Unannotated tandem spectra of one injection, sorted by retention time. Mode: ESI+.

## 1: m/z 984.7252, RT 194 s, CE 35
strong (>30%): 984.7141
medium (5-30%): 109.1010 117.0912 153.8782 156.9659 166.8415 172.9305 227.2004 888.8553 916.9022

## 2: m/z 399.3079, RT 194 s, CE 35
strong (>30%): 399.3085
medium (5-30%): 101.0595
weak (<5%): 87.9644 144.1346 162.0002 176.8307 183.2102 328.3815

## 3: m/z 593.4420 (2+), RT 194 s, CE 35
strong (>30%): 133.0856 173.4565 177.1119
medium (5-30%): 117.0906 131.0696 152.0128 164.7941 169.6901 173.4658 184.0729 199.1249 200.4553 221.1379 224.7120 241.5197 273.3813 291.3275 296.6072 340.9421 528.1286 563.7460 593.4368 662.8860 917.2066 948.7258

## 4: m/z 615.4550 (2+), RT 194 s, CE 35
strong (>30%): 133.0857 173.4546 173.4641 177.1120 221.1382
medium (5-30%): 117.0907 199.1251 265.1642 278.3433 297.3151 309.1905 341.3415 353.2183 384.8936 385.3684 386.0526 403.5186 407.1749 472.7898 530.1176 598.4608 679.4052 696.4366 723.4359 740.4662 784.4958 899.5367 992.7469

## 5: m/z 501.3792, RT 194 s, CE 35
strong (>30%): 101.9717 438.3682 466.3619 483.3666

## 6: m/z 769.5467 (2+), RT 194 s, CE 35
strong (>30%): 133.0857 173.4635 177.1120 221.1384
medium (5-30%): 159.1019 173.4542 175.0968 184.0735 217.6685 219.5580 251.6655 309.1905 339.3486 341.3415 342.3475 353.2180 355.7943 385.3690 509.4678 510.3829 635.3926 761.5328 769.5519 1004.6183 1016.4181 1168.8468 1213.8652 1261.1359

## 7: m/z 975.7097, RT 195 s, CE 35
strong (>30%): 975.7104
medium (5-30%): 133.0858 353.2311 645.4716 721.4880
weak (<5%): 114.0333 242.0185 277.2163 314.2413 386.1086 555.1924 651.1305 889.7695

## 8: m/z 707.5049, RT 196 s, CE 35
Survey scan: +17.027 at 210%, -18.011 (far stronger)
strong (>30%): 707.4971
weak (<5%): 113.8610 142.0004 145.1687 236.2734 282.8233 287.0202 330.9454 571.3578 577.3722 670.0640

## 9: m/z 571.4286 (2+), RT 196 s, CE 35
strong (>30%): 133.0858 147.3572 173.4628 177.1120
medium (5-30%): 122.6801 124.8907 134.0089 134.8030 147.3370 147.3468 147.3667 147.3756 147.3852 159.6688 173.4538 189.7642 199.1255 221.1378 221.6408 230.7330 241.1016 262.1912 284.1675 312.4065 385.3646 391.6612 569.5511 591.3613

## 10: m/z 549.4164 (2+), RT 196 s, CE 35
strong (>30%): 133.0857 177.1119 221.1381
medium (5-30%): 147.3503 147.3597 155.0987 173.4549 173.4640 199.1251 221.6399 243.1513 265.1644 283.1747 341.3417 385.3683 406.2494 503.3080 547.3325 591.3593 608.3868 635.3860 652.4112 679.4080 696.4393 740.4650 860.6691 904.6911 948.7188

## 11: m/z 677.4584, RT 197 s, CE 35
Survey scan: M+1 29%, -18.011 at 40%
strong (>30%): 677.4558
weak (<5%): 156.9364 211.0935 227.1267 280.1945 375.1584 377.7312 383.3555 395.2032 421.2177 466.9603 489.3557 545.5984 607.8515

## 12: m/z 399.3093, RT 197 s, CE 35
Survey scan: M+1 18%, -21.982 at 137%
strong (>30%): 399.3086
medium (5-30%): 212.2373 213.2405
weak (<5%): 105.9885 192.8262

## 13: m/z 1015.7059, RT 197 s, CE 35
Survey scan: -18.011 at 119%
strong (>30%): 1015.7010
medium (5-30%): 387.1288 927.6124
weak (<5%): 103.1357 163.0234 199.0325 439.4892 473.1503 579.4879 685.4647 838.2729 890.8391 914.7197 985.1759

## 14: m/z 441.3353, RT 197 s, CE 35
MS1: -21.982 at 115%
strong (>30%): 441.3343
medium (5-30%): 89.0596 242.7626 411.1260
weak (<5%): 164.9833 218.8632

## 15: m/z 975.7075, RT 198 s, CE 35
strong (>30%): 975.7101
medium (5-30%): 645.4727 721.4888
weak (<5%): 99.1217 105.0358 111.8499 123.0226 133.0858 166.8391 177.1121 197.0825 209.7529 261.3230 262.0352 353.2314 508.6183

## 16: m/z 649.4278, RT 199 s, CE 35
strong (>30%): 89.0596 101.9727 133.0855 155.0987 278.2823 331.7253 404.7742 463.3145 511.2996 615.7905 623.0786 631.4895

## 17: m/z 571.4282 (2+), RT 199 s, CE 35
strong (>30%): 133.0856 173.4610 177.1117
medium (5-30%): 107.4963 112.8006 121.7695 158.2843 178.1160 199.1255 221.1378 333.1572 409.5233 986.1920

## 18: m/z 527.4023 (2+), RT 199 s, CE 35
strong (>30%): 133.0856 173.4553 173.4649 177.1119
medium (5-30%): 102.0672 117.0908 134.0891 155.0988 175.0962 178.1155 199.1249 221.1385 243.1515 265.1635 327.2023 339.0493 362.2224 384.2360 384.7370 442.7365 503.3067 508.6709 519.3893 547.3339 591.3586 635.3777 652.4081 739.6118

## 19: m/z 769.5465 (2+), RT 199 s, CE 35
strong (>30%): 133.0856 173.4600 177.1118
medium (5-30%): 175.0961 184.0730 199.1245 221.1382 229.6511 265.1644 273.9612 309.1920 341.3410 573.3589 701.7313 738.9742 761.5352 769.5388 1168.8318 1345.9551
weak (<5%): 130.6237 131.0703 165.5540 166.8962 185.6382 197.6499 270.7171 405.0453

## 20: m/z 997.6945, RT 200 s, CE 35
strong (>30%): 997.6962
weak (<5%): 100.0727 100.9841 103.0115 109.1286 110.8537 110.8576 113.0125 120.1184 133.0856 134.1479 177.9718 389.1315 450.4630 492.2629 511.8871 559.6492 669.4705 846.2002 986.4964

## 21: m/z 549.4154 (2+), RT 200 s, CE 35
strong (>30%): 133.0856 173.4582 177.1120
medium (5-30%): 104.7899 108.7834 115.8014 116.6131 117.0908 134.2402 140.4331 141.9622 164.6483 167.7767 170.9659 199.1246 221.1387 371.5466 376.1485 448.0282 591.3553 679.4135

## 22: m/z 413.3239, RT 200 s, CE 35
strong (>30%): 413.3238
medium (5-30%): 70.0650 90.9038 130.0861 166.0104 173.2000 189.0800 248.8951 273.9928 368.3177 397.7399

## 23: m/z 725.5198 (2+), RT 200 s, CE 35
strong (>30%): 133.0856 147.3544 147.3644 173.4563 173.4657 177.1117
medium (5-30%): 131.8782 131.9749 136.6442 147.2802 147.3351 147.3454 147.3747 148.7488 154.3935 206.7839 221.1380 283.4215 290.4553 308.1604 333.3276 347.1443 366.7634 383.9757 770.4070 888.2899 1128.6792 1183.3965

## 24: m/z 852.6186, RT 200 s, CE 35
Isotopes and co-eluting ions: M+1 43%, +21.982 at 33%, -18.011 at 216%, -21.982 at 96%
strong (>30%): 95.0852 107.0852 184.0730 227.1282 275.2011 293.2110 548.4543 746.1237 852.6134
medium (5-30%): 94.9518 105.0697 109.1007 121.1008 135.1163 149.8084 198.7959

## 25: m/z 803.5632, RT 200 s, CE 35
strong (>30%): 803.5638
medium (5-30%): 89.0596 143.1458 162.1497 184.0726 227.2008 263.9641 375.6543 456.3428 575.1782 615.4993 630.4578 786.6093
weak (<5%): 91.0632 95.0854 121.0447

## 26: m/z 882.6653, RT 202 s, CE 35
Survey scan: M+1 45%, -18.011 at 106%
strong (>30%): 93.0695 95.0852 116.1172 133.0855 173.1942 208.9315 227.2006 293.2115 692.9913 739.0190 809.6902 811.9103

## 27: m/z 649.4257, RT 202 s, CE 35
strong (>30%): 89.0595 171.1185 192.7687 294.6995 443.0808 463.3142 589.4145
medium (5-30%): 100.0437 100.0491 126.9255 126.9556 217.8220 571.3590

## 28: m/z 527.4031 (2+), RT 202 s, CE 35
strong (>30%): 133.0856 173.4602 177.1120
medium (5-30%): 102.0673 117.0907 131.0703 134.0892 155.0986 199.1251 221.1381 229.1436 243.1511 265.1642 283.1758 327.2024 339.2894 384.2358 384.7368 493.3900 503.3036 547.3338 591.3563 608.3820 635.3818 652.4112 696.4392 740.4673
weak (<5%): 309.1902

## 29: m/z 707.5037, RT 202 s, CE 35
strong (>30%): 707.4971
medium (5-30%): 619.4196
weak (<5%): 87.0441 89.0597 103.9254 107.1312 129.9999 146.8547 191.1100 227.1051 506.8706 689.4981

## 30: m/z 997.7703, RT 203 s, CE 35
strong (>30%): 110.8537 110.8584 133.0856 281.1647 723.9754 749.1547 868.6822 907.5392
medium (5-30%): 166.0495 242.1828

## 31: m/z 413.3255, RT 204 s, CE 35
strong (>30%): 70.0650 130.0860 179.9147 247.2565 368.3167 399.0338 413.3225
medium (5-30%): 74.9482

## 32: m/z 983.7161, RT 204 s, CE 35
strong (>30%): 983.7116
medium (5-30%): 358.1232 685.4693
weak (<5%): 114.9706 132.9532 134.0893 174.8738 271.9831 640.1371 915.3970

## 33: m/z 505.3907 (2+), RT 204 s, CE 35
strong (>30%): 133.0857 177.1120
medium (5-30%): 102.0674 117.0908 134.0890 147.3447 147.3542 147.3643 173.4551 173.4642 199.1254 221.1381 239.1490 243.1506 265.1642 283.1753 309.1898 341.3416 362.2223 362.7235 441.2708 459.2803 503.3069 547.3318 564.3600 591.3596 635.3837 772.6134

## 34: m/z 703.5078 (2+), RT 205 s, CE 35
strong (>30%): 133.0857 173.4585 177.1119
medium (5-30%): 175.0959 221.1383 229.6521 243.1522 341.3424 385.3674 397.2439 441.2711 504.3073 613.3373 686.5147 694.9944 695.4968 815.6285 853.3826 917.5679 992.7434 1004.6268 1169.8512 1189.8694 1212.8700 1213.8784 1256.9031
weak (<5%): 134.0889 309.1891

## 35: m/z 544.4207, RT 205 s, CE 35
strong (>30%): 89.0594 95.0853 97.1010 133.0859 160.9648 227.1279 232.1521 242.2289 252.1430 253.1434 254.0792 257.2109 335.0433 339.2896 463.4214 491.4095 509.3833 511.3176 544.4272
medium (5-30%): 96.9516 252.1064

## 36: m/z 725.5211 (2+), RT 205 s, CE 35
strong (>30%): 133.0857 173.4617 177.1119
medium (5-30%): 124.0805 131.0699 147.3384 147.3491 147.3579 175.0960 199.1251 221.1380 229.6512 265.1642 283.1740 309.1895 341.3408 460.4677 602.1140 717.0052 717.5114 725.5248 992.7423 1030.6160 1080.7937 1169.8624 1300.9358 1301.5392 1363.2103

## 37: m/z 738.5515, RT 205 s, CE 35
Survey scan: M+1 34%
strong (>30%): 95.0855 106.8984 106.9026 109.0906 120.8446 164.9440 165.1527 218.7985 330.2341 339.2901 491.0205 611.7716

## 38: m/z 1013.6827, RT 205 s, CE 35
strong (>30%): 1013.6878
weak (<5%): 120.8419 180.1189 228.1344 453.0331 463.4774 469.8384 516.6123 543.8459 601.2525 875.6992

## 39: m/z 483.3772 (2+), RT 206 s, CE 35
strong (>30%): 133.0856 173.4622 177.1119
medium (5-30%): 102.0674 117.0908 134.0889 155.0990 199.1251 221.1381 239.1485 283.1749 284.1781 340.2093 340.7105 341.3423 353.2170 459.2808 466.3828 503.3062 547.3320 591.3585 608.3848
weak (<5%): 97.1010 175.0968 243.1507 265.1639 635.3831 948.7150

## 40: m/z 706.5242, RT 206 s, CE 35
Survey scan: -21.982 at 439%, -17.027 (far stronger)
strong (>30%): 89.0601 109.9558 112.9617 209.1889 218.0019 228.2178 431.1464 605.6775

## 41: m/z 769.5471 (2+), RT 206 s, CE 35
strong (>30%): 133.0856 177.1119 221.1379
medium (5-30%): 131.0699 147.3378 147.3577 147.3683 173.4560 173.4655 175.0964 199.1249 265.1640 341.3408 353.2157 385.3683 397.2429 761.0333 761.5366 769.5464 960.5916 1092.6776 1124.8213 1125.8250 1136.6990 1174.5543 1256.9054 1301.9310 1389.9717

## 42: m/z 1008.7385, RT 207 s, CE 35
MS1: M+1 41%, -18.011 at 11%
strong (>30%): 111.0507 112.0627 112.1129 115.0833 124.9541 132.0011 133.0856 307.0840 333.3400 386.6530 446.7180 519.1931 838.4190

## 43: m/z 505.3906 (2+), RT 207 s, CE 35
strong (>30%): 133.0857 177.1119 221.1381 362.2224
medium (5-30%): 102.0674 117.0908 155.0992 173.4550 173.4642 178.1152 199.1249 239.1489 243.1510 265.1645 309.1898 341.3420 362.2456 362.7242 385.3669 459.2800 503.3067 520.3321 547.3318 591.3580 608.3852 635.3911 652.4120 878.3022

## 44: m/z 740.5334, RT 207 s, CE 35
strong (>30%): 87.0439 89.0595 95.0853 97.1009 109.1010 114.0717 136.8588 148.8964 189.1115 277.2185 285.9277 291.7436 297.7872 299.1268 352.3155 393.2117 705.4886 724.0149
medium (5-30%): 94.9071

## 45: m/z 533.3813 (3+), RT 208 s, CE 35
strong (>30%): 533.3807
medium (5-30%): 173.4600
weak (<5%): 133.0856 140.4887 159.2427 160.8505 172.9799 177.1116 195.0988 227.0867 251.1249 339.2888 516.3601 586.7382 681.3708 704.9083

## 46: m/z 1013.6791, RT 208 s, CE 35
strong (>30%): 1013.6872
weak (<5%): 120.9527 133.0855 347.7169 374.4110 520.6094 551.5532 620.8804 644.7448 721.4264

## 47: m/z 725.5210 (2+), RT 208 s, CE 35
strong (>30%): 133.0857 173.4611 177.1120
medium (5-30%): 131.0700 175.0965 199.1252 221.1383 221.6398 265.1648 283.1753 309.1903 327.2011 341.3415 353.2176 385.3682 397.2426 717.0049 725.5208 916.5680 960.5913 1005.6289 1081.7936 1124.8312 1125.8257 1169.8508 1213.8754 1256.9070 1257.9080

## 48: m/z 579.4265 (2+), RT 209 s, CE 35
strong (>30%): 133.0857 177.1120
medium (5-30%): 117.0908 134.0889 147.3561 147.3660 173.4554 173.4653 199.1251 221.1382 243.1515 265.1644 283.1752 309.1906 313.3100 353.2175 357.3368 450.2744 591.3562 679.4121 723.4351 740.4661 784.4853 920.6838 964.7116 965.7209 1008.7438 1009.7394

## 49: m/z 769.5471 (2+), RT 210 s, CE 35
strong (>30%): 133.0857 173.4584 177.1120
medium (5-30%): 175.0963 178.1151 199.1250 207.6384 221.1382 229.6512 265.1641 283.1747 309.1906 341.3412 353.2168 355.7918 385.3685 397.2443 761.0331 761.5367 769.5444 1004.6192 1048.6421 1125.8219 1169.8506 1212.8685 1257.9084 1300.9313 1301.9354

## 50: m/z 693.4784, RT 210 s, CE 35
strong (>30%): 693.4697
medium (5-30%): 89.0596 122.1393 148.1082 168.7904 194.0239 198.9070 300.3080 332.1606 365.2076 408.0728 448.7869 491.4486 579.4575 615.8884 651.5010

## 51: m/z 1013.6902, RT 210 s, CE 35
strong (>30%): 1013.6893
medium (5-30%): 657.2010 743.9316 911.4116 950.7719
weak (<5%): 101.0388 101.0576 304.6870 311.2660 414.2969 480.9390 481.5357 542.5189 553.6158 608.5748

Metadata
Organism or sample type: Homo sapiens
Instrument: Obitrap ID-X Tribrid
Study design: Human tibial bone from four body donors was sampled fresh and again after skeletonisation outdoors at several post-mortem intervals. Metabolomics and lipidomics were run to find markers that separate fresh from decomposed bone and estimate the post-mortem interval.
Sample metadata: decomposition stage: Fresh; method: reversed-phase C18, positive ESI, lipidomics; clinical group: deceased body donor; material: tibial bone; time: 2-10 days (fresh, pre-placement)
Data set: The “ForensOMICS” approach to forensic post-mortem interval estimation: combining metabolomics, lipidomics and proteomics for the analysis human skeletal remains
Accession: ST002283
